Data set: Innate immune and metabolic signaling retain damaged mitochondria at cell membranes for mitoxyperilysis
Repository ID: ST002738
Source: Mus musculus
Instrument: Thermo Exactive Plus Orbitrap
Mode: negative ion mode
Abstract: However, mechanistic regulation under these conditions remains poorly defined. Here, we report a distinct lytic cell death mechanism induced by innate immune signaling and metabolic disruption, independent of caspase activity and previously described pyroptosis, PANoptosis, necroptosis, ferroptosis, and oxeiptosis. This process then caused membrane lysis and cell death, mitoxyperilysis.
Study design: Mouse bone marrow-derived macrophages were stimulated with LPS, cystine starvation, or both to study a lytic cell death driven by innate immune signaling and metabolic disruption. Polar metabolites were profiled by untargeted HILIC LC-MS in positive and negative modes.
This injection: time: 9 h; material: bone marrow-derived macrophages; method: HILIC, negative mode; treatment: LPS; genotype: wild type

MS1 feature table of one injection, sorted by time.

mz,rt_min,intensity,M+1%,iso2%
137.9666,8.12,5.1e4,-,-
199.0069,8.12,4.8e4,-,-
411.0075,8.16,5.6e5,20,30
327.8713,8.16,6.1e4,-,-
213.0556,8.16,5.4e4,-,-
85.0499,8.20,1.5e5,-,-
99.0451,8.20,1.1e5,-,-
774.5407,8.20,6.7e4,-,-
131.0713,8.20,6.0e4,-,-
747.5203,8.24,8.0e5,39,10
89.0242,8.24,3.7e5,-,-
121.0294,8.24,3.4e5,-,-
158.8709,8.24,1.8e5,-,-
71.0499,8.24,1.0e5,-,-
775.5531,8.24,9.5e4,43,-
233.0275,8.24,8.6e4,-,-
174.0197,8.24,7.4e4,-,-
159.0299,8.24,5.9e4,-,-
129.0577,8.28,2.3e5,-,-
215.0513,8.28,1.8e5,-,-
71.0134,8.28,1.5e5,-,-
91.6327,8.28,1.5e5,-,-
719.4892,8.28,1.2e5,-,-
134.0472,8.28,9.8e4,-,-
128.9762,8.28,9.0e4,-,-
153.9815,8.28,8.2e4,-,-
482.2941,8.28,8.0e4,-,-
137.9865,8.28,5.5e4,-,-
721.5050,8.32,1.7e5,56,-
171.8319,8.32,1.3e5,-,-
693.4738,8.32,1.0e5,-,-
116.9724,8.32,8.0e4,-,-
127.8974,8.36,6.3e5,-,-
167.8366,8.36,4.5e5,-,-
160.0404,8.36,1.3e5,-,-
85.0200,8.40,1.8e5,-,-
293.1754,8.40,1.6e5,-,-
75.8098,8.40,1.2e5,-,-
231.1235,8.40,9.8e4,-,-
129.0021,8.44,2.2e5,-,-
63.9921,8.44,9.1e4,-,-
84.9261,8.44,6.8e4,-,-
129.0964,8.44,6.8e4,-,-
129.0033,8.48,4.5e5,-,-
85.0368,8.48,4.0e5,-,-
85.0498,8.48,3.7e5,-,-
85.0447,8.48,1.7e5,-,-
135.8948,8.48,1.7e5,-,-
135.9452,8.48,1.4e5,-,-
182.4395,8.48,1.3e5,-,-
170.9968,8.48,1.2e5,-,-
112.1124,8.48,8.4e4,-,-
189.9786,8.48,5.1e4,-,-
213.9968,8.52,7.9e5,-,-
228.9443,8.52,7.3e5,-,-
85.0083,8.52,3.6e5,-,-
129.0487,8.52,1.8e5,-,-
129.0405,8.52,1.7e5,-,-
85.0133,8.52,1.7e5,-,-
218.6326,8.52,1.7e5,-,-
129.0001,8.52,1.5e5,-,-
370.2783,8.52,1.5e5,-,-
128.9792,8.52,1.4e5,-,-
129.0509,8.52,1.4e5,-,-
161.0090,8.52,1.3e5,-,-
85.0066,8.52,1.3e5,-,-
123.0121,8.52,1.2e5,-,-
268.9368,8.52,1.2e5,-,-
128.8264,8.52,1.1e5,-,-
129.2125,8.52,9.7e4,-,-
297.0015,8.56,2.1e5,-,-
268.9151,8.56,1.8e5,-,-
283.0318,8.56,1.5e5,-,-
60.2281,8.56,1.2e5,-,-
85.0499,8.60,4.3e5,-,-
85.0202,8.60,3.1e5,-,-
340.9834,8.60,2.2e5,-,-
244.9362,8.60,2.1e5,-,-
85.0181,8.60,1.9e5,-,-
85.0407,8.60,1.8e5,-,-
151.0011,8.60,1.4e5,-,-
85.0392,8.60,1.2e5,-,-
406.2551,8.60,5.3e4,-,-
129.0353,8.64,5.6e5,-,-
85.0377,8.64,5.5e5,-,-
129.0579,8.64,4.2e5,-,-
349.1059,8.64,2.0e5,-,-
85.0401,8.64,1.6e5,-,-
129.0392,8.64,1.5e5,-,-
325.1842,8.64,1.4e5,-,-
85.0414,8.64,1.1e5,-,-
85.1326,8.64,1.1e5,-,-
351.1027,8.64,5.8e4,-,-
129.0048,8.68,5.2e5,-,-
85.0215,8.68,5.1e5,-,-
210.9568,8.68,3.1e5,-,-
128.9778,8.68,1.8e5,-,-
261.0070,8.68,1.5e5,-,-
85.0070,8.68,1.4e5,-,-
128.9848,8.68,1.0e5,-,-
85.0524,8.68,8.8e4,-,-
229.9444,8.68,6.3e4,-,-
112.1132,8.68,5.1e4,-,-
248.0343,8.68,4.5e4,-,-
324.8769,8.68,4.3e4,-,-
233.0277,8.68,4.3e4,-,-
94.9807,8.72,9.3e5,-,-
129.0042,8.72,5.6e5,-,-
85.0210,8.72,5.4e5,-,-
128.9804,8.72,3.7e5,-,-
85.0085,8.72,3.7e5,-,-
176.0385,8.72,3.5e5,-,-
266.9181,8.72,2.5e5,-,-
125.0245,8.72,1.8e5,-,-
145.0869,8.72,1.5e5,-,-
208.8451,8.72,1.4e5,-,-
91.6328,8.72,1.1e5,-,-
773.5374,8.72,1.0e5,-,-
360.9684,8.72,5.4e4,-,-
241.0302,8.72,4.2e4,-,-
272.1686,8.76,1.4e5,-,-
286.1844,8.76,1.2e5,-,-
300.0392,8.76,1.0e5,-,-
84.9878,8.76,6.0e4,-,-
258.1529,8.80,3.9e5,-,-
136.8619,8.80,3.7e5,-,-
233.1545,8.80,1.4e5,-,-
85.0453,8.80,1.3e5,-,-
129.0468,8.80,1.1e5,-,-
837.5453,8.80,8.8e4,-,-
740.5018,8.80,4.3e4,-,-
199.8048,8.84,6.6e5,-,-
96.9221,8.84,5.1e5,-,-
169.8336,8.84,3.4e5,-,-
268.8005,8.84,3.3e5,-,-
152.8836,8.84,3.2e5,-,-
301.1653,8.84,2.6e5,-,-
433.0360,8.84,2.2e5,-,-
210.8421,8.84,1.3e5,-,-
293.0542,8.84,1.2e5,-,-
860.5415,8.84,1.1e5,-,-
229.0286,8.84,9.8e4,-,-
333.1109,8.87,8.6e5,-,-
244.1373,8.87,3.2e5,-,-
119.9469,8.87,2.0e5,-,-
238.0306,8.87,1.3e5,-,-
202.0544,8.87,8.9e4,-,-
129.0341,8.91,6.0e5,-,-
85.0371,8.91,5.8e5,-,-
85.0205,8.91,5.5e5,-,-
129.0033,8.91,5.3e5,-,-
128.9806,8.91,3.7e5,-,-
145.0141,8.91,3.5e5,-,-
132.0381,8.91,2.6e5,-,-
171.8309,8.91,1.3e5,-,-
79.9568,8.91,5.8e4,-,-
347.7189,8.91,5.3e4,-,-
128.9811,8.95,4.5e5,-,-
85.0086,8.95,4.3e5,-,-
129.0579,8.95,3.9e5,-,-
129.0041,8.95,3.9e5,-,-
117.9287,8.95,3.1e5,-,-
410.1522,8.95,3.0e5,-,-
374.1757,8.95,2.5e5,-,-
111.0088,8.95,2.5e5,-,-
101.0243,8.95,2.3e5,-,-
86.0353,8.95,2.0e5,-,-
75.8098,8.95,1.9e5,-,-
161.0092,8.95,1.4e5,-,-
60.2281,8.95,1.3e5,-,-
165.0556,8.95,1.2e5,-,-
128.9420,8.95,1.1e5,-,-
600.2255,8.95,8.7e4,-,-
347.7142,8.95,4.7e4,-,-
141.9236,8.95,4.7e4,-,-
335.1078,8.99,2.7e5,-,-
125.0246,8.99,1.6e5,-,-
85.0452,8.99,1.6e5,-,-
129.0489,8.99,1.6e5,-,-
129.0605,8.99,1.6e5,-,-
128.9908,8.99,1.5e5,-,-
85.0134,8.99,1.4e5,-,-
85.0512,8.99,1.4e5,-,-
834.5518,8.99,4.5e4,-,-
85.0497,9.03,2.8e5,-,-
334.1143,9.03,1.6e5,-,-
818.6310,9.03,9.1e4,74,-
118.9268,9.03,8.9e4,-,-
80.9166,9.07,2.4e5,-,-
78.9186,9.07,2.3e5,-,-
268.9153,9.07,2.2e5,-,-
187.9812,9.07,2.0e5,-,-
85.0412,9.07,1.3e5,-,-
85.0138,9.07,1.2e5,-,-
85.0421,9.07,7.4e4,-,-
125.9290,9.07,6.8e4,-,-
270.1167,9.07,5.9e4,-,-
188.9749,9.11,1.1e6,-,-
119.9469,9.11,2.5e5,-,-
673.4844,9.11,9.7e4,-,-
